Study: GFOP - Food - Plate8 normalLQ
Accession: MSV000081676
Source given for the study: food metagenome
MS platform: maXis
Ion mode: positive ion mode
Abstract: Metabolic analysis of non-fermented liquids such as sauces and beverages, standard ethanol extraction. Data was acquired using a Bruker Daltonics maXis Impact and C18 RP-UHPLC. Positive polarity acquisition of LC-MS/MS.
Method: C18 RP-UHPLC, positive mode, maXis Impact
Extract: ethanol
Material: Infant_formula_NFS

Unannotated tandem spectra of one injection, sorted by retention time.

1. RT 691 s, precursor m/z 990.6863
BEGIN PEAKS
[97.1025]=5
[133.0835]=7
[163.1486]=4
[179.1395]=5
[195.1267]=4
[245.2275]=13
[263.2361]=18
[264.2415]=3
[307.2632]=100
[308.2668]=19
[309.2832]=5
[351.2890]=3
[601.4791]=3
[603.3646]=3
[613.3406]=4
[663.3699]=4
[751.4179]=8
[751.9183]=9
[752.4192]=3
[773.4337]=5
[891.2668]=3
[904.5450]=9
[905.0468]=10
[905.5530]=9
[986.7056]=5
[987.0314]=4
[990.6810]=39
END PEAKS

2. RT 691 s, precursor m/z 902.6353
BEGIN PEAKS
[83.0891]=4
[89.0575]=3
[109.1019]=8
[123.1157]=5
[133.0875]=10
[137.1341]=4
[149.1326]=5
[163.1476]=5
[165.1261]=4
[165.1631]=4
[177.1137]=6
[195.1256]=6
[245.2257]=18
[246.2323]=3
[263.2375]=16
[264.2401]=4
[307.2635]=100
[308.2661]=22
[309.2730]=8
[553.8000]=4
[585.4002]=4
[601.4755]=3
[619.3294]=8
[619.8367]=5
[641.3534]=18
[641.8587]=5
[642.3571]=5
[728.4486]=3
[772.4708]=8
[772.9654]=6
[773.4731]=3
[802.8864]=4
[900.3801]=3
[900.9697]=9
[902.6322]=55
END PEAKS

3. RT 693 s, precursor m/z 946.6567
BEGIN PEAKS
[83.0858]=4
[97.1014]=4
[109.1019]=7
[123.1185]=4
[133.0873]=7
[137.1345]=4
[144.0778]=5
[147.1190]=4
[149.1259]=5
[161.1306]=4
[165.1245]=6
[175.1460]=5
[179.1410]=4
[195.1233]=5
[245.2260]=17
[263.2373]=25
[264.2428]=4
[307.2018]=4
[307.2644]=100
[308.2654]=24
[309.2730]=13
[559.3321]=5
[601.4909]=4
[602.4864]=4
[641.3573]=4
[685.3790]=16
[685.8854]=15
[686.3810]=9
[707.3952]=17
[707.8933]=12
[745.4140]=6
[746.4233]=4
[838.5062]=13
[838.9995]=11
[839.5155]=7
[946.6592]=76
END PEAKS

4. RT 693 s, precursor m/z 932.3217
BEGIN PEAKS
[89.0607]=4
[95.0870]=7
[111.1182]=4
[133.0864]=14
[167.1418]=4
[177.1109]=4
[245.2268]=12
[263.2377]=31
[264.2384]=5
[281.2465]=4
[307.2633]=100
[308.2647]=20
[309.2784]=9
[601.4809]=5
[619.8432]=4
[663.3703]=16
[663.8681]=8
[664.3719]=4
[685.3749]=13
[685.8821]=10
[686.3759]=5
[701.3826]=13
[702.3925]=6
[745.4160]=6
[816.4983]=8
[816.9942]=8
[817.5000]=4
[928.6972]=7
[928.8821]=5
[929.1843]=16
[929.3890]=5
[929.6971]=9
[930.1911]=8
[930.7117]=36
[932.3190]=58
END PEAKS

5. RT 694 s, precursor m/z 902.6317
BEGIN PEAKS
[89.0605]=5
[109.1018]=6
[111.1194]=4
[133.0855]=14
[135.1171]=3
[137.1336]=4
[144.0755]=3
[151.1494]=5
[161.1351]=4
[165.1613]=4
[175.1452]=4
[177.1150]=4
[189.1622]=3
[245.2279]=14
[263.2365]=27
[264.2400]=8
[283.2591]=3
[306.2063]=5
[307.2629]=100
[308.2662]=30
[309.2715]=6
[321.2413]=8
[437.2340]=5
[541.3671]=4
[601.4818]=6
[619.3356]=12
[641.3475]=10
[641.8550]=9
[657.3607]=5
[691.9321]=3
[772.4726]=6
[772.9700]=12
[900.6395]=5
[900.9558]=7
[902.6336]=60
END PEAKS

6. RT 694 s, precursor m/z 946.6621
BEGIN PEAKS
[95.0881]=4
[97.1018]=5
[109.1024]=6
[123.1153]=4
[133.0889]=5
[149.1362]=4
[165.1637]=5
[166.0913]=4
[177.1117]=5
[181.1581]=4
[195.1232]=5
[207.1731]=4
[245.2264]=14
[263.2372]=31
[264.2429]=6
[307.2620]=100
[308.2669]=19
[309.2755]=11
[321.2403]=8
[569.3123]=4
[601.4775]=5
[685.3841]=14
[685.8870]=11
[686.3880]=4
[701.3906]=5
[707.3893]=10
[707.9027]=4
[745.4064]=5
[838.4980]=12
[839.0033]=13
[839.5096]=7
[944.9961]=5
[946.6602]=75
END PEAKS

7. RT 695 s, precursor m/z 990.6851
BEGIN PEAKS
[111.1177]=5
[133.0837]=8
[137.1360]=5
[149.1314]=4
[161.1316]=3
[163.1497]=4
[166.0889]=4
[179.1421]=5
[193.1617]=4
[245.2236]=19
[263.2373]=30
[264.2385]=6
[281.2474]=6
[307.1875]=4
[307.2629]=100
[308.2671]=22
[309.2755]=11
[751.4111]=3
[751.9247]=8
[773.4343]=5
[773.9197]=5
[904.5353]=5
[905.0447]=16
[905.5518]=6
[906.0425]=3
[932.6504]=5
[986.6780]=5
[987.2249]=5
[988.7025]=5
[990.6873]=42
END PEAKS

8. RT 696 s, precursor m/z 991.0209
BEGIN PEAKS
[89.0598]=4
[109.1004]=4
[125.1331]=4
[133.0865]=8
[137.1348]=4
[144.0779]=4
[161.1312]=4
[177.1093]=9
[188.1037]=4
[193.1606]=4
[195.1266]=4
[207.1748]=5
[245.2228]=7
[263.2354]=16
[264.2307]=4
[307.2633]=100
[308.2664]=17
[309.2699]=4
[310.2784]=4
[321.2430]=4
[363.2495]=4
[613.3374]=4
[707.3849]=5
[751.4184]=11
[752.4278]=4
[882.5426]=4
[883.0229]=4
[904.5532]=15
[905.0440]=12
[905.5546]=5
[987.3448]=4
[988.6694]=4
[989.1333]=5
[991.0219]=31
END PEAKS

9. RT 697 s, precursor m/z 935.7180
BEGIN PEAKS
[109.1018]=4
[133.0851]=9
[147.1168]=8
[175.1471]=4
[177.1101]=3
[179.1428]=5
[181.1575]=4
[245.2255]=15
[246.2290]=5
[263.2356]=24
[264.2413]=4
[307.2621]=100
[308.2675]=25
[309.2787]=12
[311.2953]=4
[504.3261]=7
[504.8287]=4
[587.5005]=5
[601.4833]=5
[655.4358]=6
[655.9449]=5
[701.3917]=19
[702.3914]=7
[745.4153]=10
[746.4299]=4
[795.5590]=4
[796.0576]=7
[816.9921]=6
[931.6519]=9
[931.7245]=7
[931.9838]=40
[932.2143]=9
[932.3205]=63
[932.6551]=42
[932.9893]=23
[933.3163]=11
END PEAKS

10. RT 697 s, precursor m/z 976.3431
BEGIN PEAKS
[97.1014]=4
[109.1038]=4
[133.0846]=9
[147.1146]=7
[161.1329]=4
[175.1483]=3
[177.1172]=4
[195.1211]=4
[245.2212]=12
[246.2323]=4
[263.2373]=25
[264.2347]=4
[281.2499]=6
[283.2589]=5
[307.2632]=100
[308.2668]=28
[309.2789]=7
[601.4760]=4
[602.5035]=4
[729.4128]=15
[729.9072]=12
[730.4091]=7
[751.4190]=10
[751.9297]=7
[752.4263]=5
[772.4782]=4
[882.5353]=12
[883.0320]=11
[883.5437]=10
[972.7018]=8
[972.9141]=7
[973.2184]=30
[973.7166]=13
[974.2071]=7
[974.7402]=35
[976.3453]=55
END PEAKS

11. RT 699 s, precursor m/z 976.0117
BEGIN PEAKS
[89.0589]=6
[123.1176]=5
[133.0846]=11
[163.1473]=4
[177.1112]=6
[193.1577]=4
[195.1243]=8
[245.2258]=18
[263.2343]=20
[264.2439]=6
[281.2477]=7
[307.2625]=100
[308.2660]=23
[309.2755]=11
[321.2393]=4
[601.4962]=5
[707.8931]=5
[729.4032]=16
[729.8988]=8
[730.4066]=6
[751.4160]=11
[751.9230]=8
[816.5016]=4
[876.5884]=5
[876.9245]=5
[877.2691]=5
[882.5392]=9
[883.0334]=15
[883.5292]=6
[972.0214]=7
[972.7166]=28
[972.9195]=5
[973.2192]=29
[973.7225]=16
[974.2324]=10
[976.0132]=74
END PEAKS

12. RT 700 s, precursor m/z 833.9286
BEGIN PEAKS
[89.0587]=7
[95.0885]=8
[123.1160]=7
[133.0855]=13
[144.0781]=11
[177.1119]=11
[245.2259]=18
[263.2370]=24
[307.2639]=100
[308.2671]=29
[516.7840]=6
[553.2997]=11
[581.8600]=10
[648.4146]=9
[648.9100]=6
[787.5135]=9
[788.0071]=11
[789.4385]=6
[824.5382]=6
[825.5493]=6
[833.9312]=51
END PEAKS

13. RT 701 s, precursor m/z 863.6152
BEGIN PEAKS
[81.0709]=4
[89.0609]=10
[109.1006]=6
[123.1157]=4
[125.1326]=5
[133.0870]=19
[135.1152]=8
[149.1354]=7
[163.1480]=5
[166.0878]=5
[177.1107]=5
[221.1441]=5
[239.1504]=9
[245.2233]=18
[246.2314]=5
[263.2346]=21
[264.2372]=5
[283.1750]=7
[307.2621]=100
[308.2643]=22
[309.2729]=4
[481.2710]=5
[581.3597]=8
[585.4031]=4
[597.3242]=12
[597.8231]=5
[706.9147]=4
[721.4676]=8
[728.4395]=10
[728.9264]=5
[729.4376]=5
[789.4550]=6
[833.4727]=8
[834.4653]=6
[861.6034]=4
[863.6069]=49
END PEAKS

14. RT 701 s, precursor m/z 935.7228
BEGIN PEAKS
[95.0854]=4
[109.1007]=4
[111.1158]=4
[133.0862]=6
[135.1155]=4
[149.1339]=6
[151.1114]=5
[166.0903]=3
[179.1417]=4
[245.2260]=17
[263.2362]=24
[264.2382]=5
[307.2633]=100
[308.2680]=17
[309.2747]=7
[504.3298]=4
[587.4941]=5
[655.4384]=5
[685.3847]=4
[701.3951]=16
[702.3994]=5
[745.4247]=8
[795.5623]=6
[796.0677]=4
[816.5040]=5
[816.9970]=7
[931.6450]=18
[931.7267]=10
[931.9841]=47
[932.2191]=9
[932.3203]=52
[932.6538]=27
[932.9873]=19
[933.3187]=10
[933.6591]=5
END PEAKS

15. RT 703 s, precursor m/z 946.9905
BEGIN PEAKS
[111.0824]=4
[123.1180]=9
[133.0855]=9
[144.0787]=4
[175.1470]=5
[177.1136]=6
[245.2265]=13
[246.2267]=4
[263.2368]=26
[264.2437]=6
[281.2441]=4
[283.1804]=4
[307.2619]=100
[308.2644]=29
[309.2740]=7
[321.2406]=7
[569.3115]=6
[601.4870]=5
[685.3788]=20
[685.8923]=8
[686.3770]=7
[707.3919]=14
[707.8925]=9
[708.4012]=8
[745.4208]=9
[772.4649]=4
[838.5189]=15
[839.0215]=5
[839.5154]=6
[847.2282]=4
[945.0057]=5
[945.3195]=12
[946.9924]=49
END PEAKS

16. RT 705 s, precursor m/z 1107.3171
BEGIN PEAKS
[89.0607]=4
[95.0887]=4
[133.0839]=10
[149.1330]=6
[245.2253]=9
[263.2357]=20
[264.2380]=5
[307.2637]=100
[308.2404]=5
[308.2682]=13
[309.2779]=10
[369.2989]=6
[657.3690]=11
[701.3854]=5
[963.6255]=8
[964.6215]=4
[1103.4426]=5
[1103.7523]=5
[1104.7651]=5
[1107.3195]=83
END PEAKS

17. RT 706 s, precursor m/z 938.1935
BEGIN PEAKS
[89.0608]=5
[109.1002]=6
[121.0984]=4
[133.0855]=5
[133.1003]=4
[137.0982]=5
[149.1303]=3
[153.1255]=4
[163.1474]=4
[165.1613]=4
[239.1472]=3
[245.2262]=12
[246.2299]=4
[263.2364]=20
[307.2635]=80
[308.2671]=28
[309.2834]=7
[504.3293]=4
[515.3112]=5
[587.5044]=4
[655.4421]=7
[685.3846]=5
[701.3862]=16
[702.3948]=8
[745.4172]=8
[746.4255]=5
[787.5298]=3
[795.5609]=5
[796.0610]=5
[816.5129]=3
[839.0032]=3
[934.6531]=5
[934.9876]=6
[935.3260]=5
[936.6403]=6
[938.1970]=100
END PEAKS

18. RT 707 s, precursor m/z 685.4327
BEGIN PEAKS
[685.4361]=100
END PEAKS

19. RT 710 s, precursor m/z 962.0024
BEGIN PEAKS
[89.0610]=6
[109.0997]=4
[132.1051]=4
[133.0850]=9
[165.0941]=4
[177.1116]=6
[203.1805]=4
[221.1367]=4
[245.2254]=15
[263.2379]=21
[264.2411]=9
[307.2633]=100
[308.2675]=31
[309.2738]=10
[311.3000]=5
[481.2637]=4
[601.4785]=4
[619.3474]=4
[707.3928]=20
[707.8991]=12
[708.3925]=5
[729.4034]=14
[745.4206]=6
[787.5403]=4
[794.4807]=5
[860.5170]=7
[861.0267]=14
[861.5349]=6
[959.7101]=55
[960.0134]=5
[960.2103]=54
[960.3391]=4
[962.0052]=34
END PEAKS

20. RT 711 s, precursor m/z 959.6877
BEGIN PEAKS
[81.0714]=5
[95.0879]=4
[133.0855]=15
[135.1173]=6
[144.0742]=5
[151.1127]=5
[151.1465]=5
[175.1480]=6
[177.1103]=5
[245.2287]=17
[246.2300]=5
[263.2364]=20
[283.1817]=4
[307.2623]=100
[308.2647]=21
[309.2758]=8
[525.2963]=5
[537.3351]=4
[707.3913]=21
[707.8993]=16
[729.4092]=16
[729.9016]=7
[730.4067]=6
[745.4197]=12
[789.4512]=4
[860.5225]=10
[861.0289]=10
[861.9229]=7
[955.6682]=7
[956.0092]=14
[956.3376]=21
[956.6718]=21
[957.0100]=13
[957.3390]=8
END PEAKS

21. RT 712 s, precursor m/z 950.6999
BEGIN PEAKS
[89.0590]=4
[95.0843]=3
[97.1011]=6
[133.0856]=11
[149.1344]=4
[161.1331]=4
[175.1485]=4
[177.1093]=6
[179.1410]=4
[195.1223]=3
[239.1480]=4
[245.2257]=12
[263.2369]=18
[264.2389]=3
[307.2628]=100
[308.2659]=24
[309.2760]=13
[310.2830]=5
[311.2936]=7
[325.2742]=3
[701.4003]=6
[745.4169]=3
[816.4865]=5
[838.9897]=4
[847.5655]=3
[946.6576]=31
[946.9971]=36
[947.3280]=39
[947.6640]=26
[947.9977]=20
[948.3219]=7
[948.6462]=3
[950.7023]=48
END PEAKS

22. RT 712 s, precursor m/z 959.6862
BEGIN PEAKS
[89.0597]=7
[133.0841]=6
[135.1136]=5
[151.0948]=4
[161.1319]=4
[175.1476]=5
[177.1125]=5
[181.1629]=4
[195.1250]=5
[221.2272]=4
[239.1497]=4
[245.2243]=6
[263.2378]=25
[281.2429]=6
[283.2593]=6
[307.2630]=100
[308.2679]=21
[309.2721]=8
[707.3891]=12
[707.8951]=6
[708.3991]=6
[729.4111]=10
[729.8986]=8
[745.4149]=5
[789.4481]=4
[860.5264]=10
[861.0327]=10
[861.9252]=5
[955.6805]=9
[956.0095]=8
[956.3431]=19
[956.6773]=19
[957.0112]=6
[957.3276]=5
END PEAKS

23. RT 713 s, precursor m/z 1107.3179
BEGIN PEAKS
[133.0838]=5
[163.1464]=9
[245.2280]=12
[263.2346]=23
[281.2493]=7
[307.2628]=100
[308.2695]=16
[309.2733]=5
[370.3034]=6
[482.8113]=5
[657.3688]=9
[658.3715]=9
[963.6245]=8
[1104.0908]=5
[1107.3132]=89
END PEAKS

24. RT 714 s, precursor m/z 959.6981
BEGIN PEAKS
[89.0601]=4
[109.1017]=4
[123.1154]=6
[133.0874]=10
[177.1126]=5
[188.0981]=4
[195.1198]=7
[245.2263]=13
[246.2328]=8
[263.2380]=24
[264.2377]=6
[289.2484]=6
[307.2633]=100
[308.2657]=26
[309.2795]=13
[321.2412]=4
[601.4663]=5
[707.3914]=11
[707.8847]=14
[729.4076]=5
[729.9100]=6
[745.4221]=7
[768.5160]=5
[860.5186]=12
[861.0101]=7
[862.2482]=7
[955.6750]=15
[955.9966]=14
[956.3383]=26
[956.6781]=15
[957.0029]=10
[957.3422]=8
[959.7005]=39
END PEAKS

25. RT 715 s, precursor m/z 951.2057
BEGIN PEAKS
[89.0624]=5
[109.1015]=3
[133.0879]=6
[149.1324]=5
[163.1473]=4
[165.1672]=4
[177.1120]=5
[195.1234]=5
[245.2251]=13
[263.2363]=19
[264.2370]=4
[283.1777]=4
[307.2626]=100
[308.2662]=20
[309.2770]=11
[310.2822]=5
[311.2921]=3
[481.3588]=3
[701.3942]=5
[707.3741]=5
[816.4955]=4
[816.9879]=4
[838.4941]=5
[839.0126]=5
[947.0031]=9
[947.3280]=19
[947.6526]=18
[948.0002]=11
[948.3140]=4
[948.6606]=5
[949.0032]=3
[949.6708]=7
[951.2036]=49
END PEAKS

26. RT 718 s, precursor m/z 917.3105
BEGIN PEAKS
[111.1171]=5
[133.0894]=5
[135.1177]=4
[161.1333]=7
[165.1268]=4
[167.1439]=5
[175.1468]=3
[195.1220]=4
[239.1532]=4
[245.2249]=11
[263.2355]=20
[264.2420]=5
[283.2589]=4
[307.2632]=100
[308.2705]=15
[309.2736]=5
[583.4700]=4
[597.8341]=4
[601.4768]=4
[641.3505]=4
[641.8610]=4
[642.3557]=6
[657.3665]=4
[663.3641]=12
[663.8694]=6
[701.4077]=5
[702.3908]=4
[750.9711]=4
[773.5511]=4
[794.4795]=12
[794.9904]=9
[795.4913]=7
[914.6293]=5
[915.6848]=61
[917.3039]=52
END PEAKS

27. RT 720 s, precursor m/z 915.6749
BEGIN PEAKS
[109.1014]=5
[133.0827]=9
[149.1329]=5
[161.1323]=4
[165.1233]=4
[165.1641]=4
[177.1129]=4
[239.1418]=4
[245.2249]=11
[263.2382]=28
[305.2476]=4
[307.1920]=4
[307.2627]=100
[308.2662]=20
[309.2757]=8
[311.2933]=4
[321.2378]=5
[641.3531]=11
[641.8517]=7
[657.3698]=8
[658.3737]=5
[663.3628]=8
[663.8659]=4
[664.3664]=5
[701.3979]=7
[774.5424]=8
[794.4992]=6
[794.9951]=5
[795.4859]=5
[817.8876]=5
[911.6410]=4
[911.9739]=8
[912.3179]=11
[912.6304]=5
[912.9779]=6
[915.6818]=56
END PEAKS

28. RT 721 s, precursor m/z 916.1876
BEGIN PEAKS
[89.0580]=5
[95.0860]=6
[125.0957]=6
[133.0856]=12
[165.1297]=5
[177.1031]=5
[179.1788]=5
[245.2261]=11
[246.2260]=9
[263.2362]=22
[264.2358]=5
[307.2625]=97
[308.2690]=36
[309.2755]=7
[321.2444]=8
[437.2367]=5
[481.2637]=5
[525.2823]=6
[588.4973]=5
[597.3353]=5
[601.4880]=10
[602.4859]=5
[641.3536]=13
[657.3660]=14
[658.3785]=7
[663.3661]=18
[663.8663]=8
[701.3876]=13
[794.4812]=17
[794.9760]=9
[795.4812]=5
[817.8968]=7
[818.2231]=6
[914.1557]=5
[914.3687]=6
[916.1812]=100
END PEAKS

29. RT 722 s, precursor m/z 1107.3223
BEGIN PEAKS
[245.2233]=13
[246.2281]=6
[263.2381]=25
[281.2483]=9
[307.2609]=89
[308.2629]=13
[309.2785]=6
[311.2921]=5
[351.2921]=5
[482.2995]=7
[657.3655]=12
[701.3937]=5
[963.6096]=5
[1104.4584]=5
[1105.7961]=5
[1107.3213]=100
END PEAKS

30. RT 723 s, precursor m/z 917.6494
BEGIN PEAKS
[123.1150]=6
[133.0877]=5
[161.1359]=6
[163.1483]=4
[177.1141]=5
[195.1236]=6
[245.2257]=12
[263.2356]=33
[264.2382]=6
[281.2495]=6
[307.2623]=100
[308.2667]=16
[309.2749]=4
[321.2405]=9
[437.2430]=5
[493.3167]=6
[587.5026]=5
[601.4761]=12
[633.9205]=6
[641.3428]=6
[641.8585]=15
[657.3592]=4
[663.3579]=11
[663.8698]=8
[701.3914]=6
[773.5407]=5
[774.0379]=6
[794.4772]=17
[794.9653]=6
[914.3706]=6
[915.6809]=71
[916.0016]=8
[917.6432]=56
END PEAKS

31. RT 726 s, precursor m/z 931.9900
BEGIN PEAKS
[95.0866]=5
[123.1168]=4
[133.0882]=10
[147.1193]=5
[151.1018]=5
[175.1460]=5
[177.1147]=8
[189.1658]=5
[245.2276]=15
[263.2375]=27
[264.2412]=6
[307.2619]=100
[308.2668]=19
[309.2713]=10
[481.2531]=5
[663.3612]=14
[663.8702]=10
[685.3763]=9
[685.8775]=8
[701.3938]=11
[706.4429]=5
[745.4236]=8
[746.4217]=5
[816.4937]=10
[816.9977]=7
[928.6938]=35
[928.8831]=5
[929.1895]=29
[929.3944]=6
[929.6977]=16
[930.1931]=8
[930.3100]=8
[931.9839]=57
END PEAKS

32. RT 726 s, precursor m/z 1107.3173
BEGIN PEAKS
[133.0843]=7
[149.1244]=5
[195.1239]=6
[245.2266]=16
[263.2368]=26
[307.2621]=95
[308.2677]=26
[309.2707]=9
[325.2762]=5
[657.3687]=11
[658.3647]=6
[701.3958]=5
[702.4083]=7
[963.6277]=13
[1103.4294]=6
[1103.7661]=17
[1105.4584]=5
[1105.7963]=5
[1107.3162]=100
END PEAKS

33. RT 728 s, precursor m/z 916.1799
BEGIN PEAKS
[89.0575]=4
[109.0978]=4
[123.1137]=6
[133.0843]=11
[137.1347]=5
[163.1482]=4
[177.1116]=4
[179.1392]=5
[193.1589]=5
[195.1216]=6
[245.2257]=13
[263.2376]=27
[264.2454]=6
[307.2634]=100
[308.2668]=28
[309.2734]=9
[583.4560]=4
[601.4843]=5
[641.3511]=11
[641.8542]=6
[657.3698]=12
[663.3580]=14
[663.8683]=8
[664.3722]=5
[701.3888]=9
[702.3961]=5
[774.0535]=5
[774.5520]=4
[794.4838]=12
[794.9854]=7
[795.4940]=5
[817.8913]=4
[912.3143]=7
[912.6462]=10
[914.6360]=4
[916.1832]=60
END PEAKS

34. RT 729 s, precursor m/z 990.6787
BEGIN PEAKS
[133.0898]=13
[166.0904]=5
[245.2293]=11
[263.2381]=23
[307.2630]=100
[308.2663]=19
[309.2751]=7
[751.4159]=7
[773.4277]=6
[904.5436]=10
[905.0605]=10
[986.3564]=5
[986.6868]=6
[990.6838]=34
END PEAKS

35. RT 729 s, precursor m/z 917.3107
BEGIN PEAKS
[89.0608]=9
[111.1181]=5
[133.0849]=8
[133.1004]=6
[151.1464]=6
[161.1336]=7
[179.1447]=5
[239.1504]=5
[245.2245]=14
[263.2375]=24
[264.2423]=10
[307.2635]=100
[308.2646]=30
[309.2758]=10
[321.2390]=7
[601.4916]=6
[633.4332]=6
[641.3619]=12
[641.8539]=8
[657.3720]=10
[663.3762]=13
[701.3928]=5
[773.5500]=11
[794.4777]=6
[794.9618]=5
[795.0101]=8
[795.4762]=5
[817.5707]=6
[817.8952]=7
[915.3771]=6
[915.6833]=72
[917.3104]=89
END PEAKS

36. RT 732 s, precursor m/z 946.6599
BEGIN PEAKS
[81.0707]=5
[95.0857]=5
[133.0836]=10
[177.1124]=7
[179.1384]=6
[179.1803]=4
[188.1028]=5
[195.1190]=5
[245.2249]=16
[263.2369]=25
[283.2621]=4
[306.2152]=5
[307.2615]=100
[308.2636]=23
[309.2728]=10
[310.2798]=4
[685.3801]=11
[685.8771]=8
[686.3761]=4
[707.3902]=17
[707.9017]=5
[708.3982]=5
[717.4761]=4
[838.5074]=12
[839.0132]=9
[839.4970]=5
[942.6849]=6
[944.9825]=9
[946.6618]=83
END PEAKS

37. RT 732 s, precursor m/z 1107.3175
BEGIN PEAKS
[245.2301]=9
[263.2367]=30
[264.2389]=8
[307.2636]=96
[308.2662]=19
[309.2732]=8
[657.3643]=11
[701.3890]=6
[963.6135]=6
[1103.7422]=7
[1107.3206]=100
END PEAKS

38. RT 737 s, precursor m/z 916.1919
BEGIN PEAKS
[89.0613]=7
[95.0863]=5
[109.0996]=5
[111.0801]=5
[133.0849]=11
[135.1195]=4
[161.1369]=6
[245.2274]=16
[246.2214]=7
[263.2373]=27
[307.2630]=100
[308.2672]=21
[309.2842]=6
[321.2406]=5
[482.3182]=5
[601.4805]=7
[641.3528]=6
[641.8558]=6
[657.3607]=16
[658.3643]=4
[663.3641]=11
[663.8684]=8
[664.3706]=6
[701.3981]=17
[702.4021]=8
[773.5350]=5
[774.0505]=5
[794.4848]=8
[794.9714]=14
[795.4851]=6
[817.8940]=9
[912.3087]=11
[912.6416]=7
[914.6353]=5
[916.1817]=90
END PEAKS

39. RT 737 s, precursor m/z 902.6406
BEGIN PEAKS
[133.0876]=10
[135.1168]=6
[177.1105]=6
[195.1214]=8
[245.2307]=15
[246.2298]=7
[263.2388]=19
[283.2667]=7
[307.2622]=100
[308.2657]=19
[321.2410]=8
[641.3585]=13
[657.3721]=7
[772.9652]=13
[900.9565]=12
[902.6379]=51
END PEAKS

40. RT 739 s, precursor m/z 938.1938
BEGIN PEAKS
[123.1176]=8
[133.0874]=10
[137.1278]=5
[166.0863]=5
[245.2275]=13
[263.2348]=25
[307.2629]=100
[308.2634]=22
[309.2754]=15
[515.8239]=5
[587.4972]=6
[655.4412]=5
[701.3873]=16
[702.3965]=5
[707.3754]=6
[707.9088]=7
[745.4187]=13
[746.4243]=5
[795.5614]=8
[796.0732]=5
[796.5632]=5
[934.6519]=14
[934.9892]=10
[935.3273]=6
[936.3076]=5
[936.6552]=13
[938.1923]=100
END PEAKS
